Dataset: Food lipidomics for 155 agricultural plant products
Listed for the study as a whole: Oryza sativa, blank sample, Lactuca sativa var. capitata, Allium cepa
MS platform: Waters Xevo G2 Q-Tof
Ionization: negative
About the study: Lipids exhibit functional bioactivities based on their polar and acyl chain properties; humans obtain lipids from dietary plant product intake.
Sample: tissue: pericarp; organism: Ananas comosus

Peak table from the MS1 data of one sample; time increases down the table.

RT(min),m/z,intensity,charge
2.42,324.716,3.4e2,-
2.42,182.836,2.2e2,-
2.43,337.054,4.7e2,-
2.43,222.909,3.4e2,-
2.43,401.287,2.4e2,-
2.43,121.039,3.3e2,-
2.43,142.884,3.2e2,-
2.43,144.880,2.7e2,-
2.43,261.894,2.6e2,-
2.44,257.820,4.4e2,-
2.44,611.365,2.4e2,-
2.44,221.902,4.0e2,-
2.44,134.037,2.5e2,-
2.45,111.009,3.7e2,-
2.45,144.921,3.5e2,-
2.45,255.824,3.5e2,-
2.45,263.889,3.1e2,-
2.45,199.807,4.2e2,-
2.45,122.037,2.1e2,-
2.46,221.906,5.6e2,-
2.46,145.929,4.8e2,-
2.46,322.713,4.8e2,-
2.47,610.376,4.1e2,-
2.47,255.820,6.6e2,-
2.48,173.008,5.3e2,-
2.48,337.057,4.8e2,-
2.48,121.043,2.5e2,-
2.48,261.778,2.0e2,-
2.49,160.844,4.1e2,-
2.49,179.913,3.6e2,-
2.49,134.036,2.6e2,-
2.49,106.044,2.1e2,-
2.50,257.822,4.2e2,-
2.52,142.885,2.3e2,-
2.52,200.860,3.4e2,-
2.52,324.718,2.7e2,-
2.52,142.043,2.3e2,-
2.52,107.025,2.1e2,-
2.53,221.843,7.6e2,-
2.53,322.718,4.8e2,-
2.53,111.007,3.9e2,-
2.53,671.457,2.2e2,-
2.54,144.882,5.6e2,-
2.54,173.009,5.4e2,-
2.54,297.867,2.9e2,-
2.55,225.794,2.4e2,-
2.57,144.884,6.3e2,-
2.57,221.901,5.6e2,-
2.57,610.383,2.5e2,-
2.57,221.841,6.1e2,-
2.57,322.716,5.3e2,-
2.57,162.841,2.7e2,-
2.57,136.050,2.0e2,-
2.58,177.911,3.0e2,-
2.59,331.946,5.3e2,-
2.59,320.716,7.0e2,-
2.59,101.934,3.7e2,-
2.59,221.905,5.1e2,-
2.61,160.843,4.1e2,-
2.61,261.894,2.8e2,-
2.62,610.369,3.6e2,-
2.62,106.042,2.8e2,-
2.62,635.417,3.5e2,-
2.63,324.709,4.0e2,-
2.63,142.882,2.9e2,-
2.63,148.049,2.5e2,-
2.64,221.843,8.0e2,-
2.64,636.423,2.2e2,-
2.64,144.922,4.6e2,-
2.64,144.879,2.1e2,-
2.65,201.803,2.6e2,-
2.65,299.199,2.2e2,-
2.65,111.010,4.7e2,-
2.66,494.340,3.0e2,-
2.67,109.041,8.0e2,-
2.67,408.159,2.5e2,-
2.67,162.839,2.3e2,-
2.67,142.885,2.3e2,-
2.67,106.041,4.0e2,-
2.67,159.978,3.2e2,-
2.67,493.336,2.9e2,-
2.67,398.126,3.0e2,-
2.68,280.239,6.5e2,-
2.68,380.165,2.6e2,-
2.69,177.908,5.6e2,-
2.69,255.821,4.4e2,-
2.70,148.050,2.5e2,-
2.70,475.332,3.5e2,-
2.70,318.717,2.7e2,-
2.70,106.046,2.5e2,-
2.70,781.482,4.7e2,-
2.71,115.004,6.1e2,-
2.71,324.714,4.6e2,-
2.72,123.053,2.5e2,-
2.73,144.882,4.4e2,-
2.73,322.717,5.4e2,-
2.73,671.451,3.2e2,-
2.73,221.908,3.0e2,-
2.74,111.008,5.0e2,-
2.74,637.430,3.1e2,-
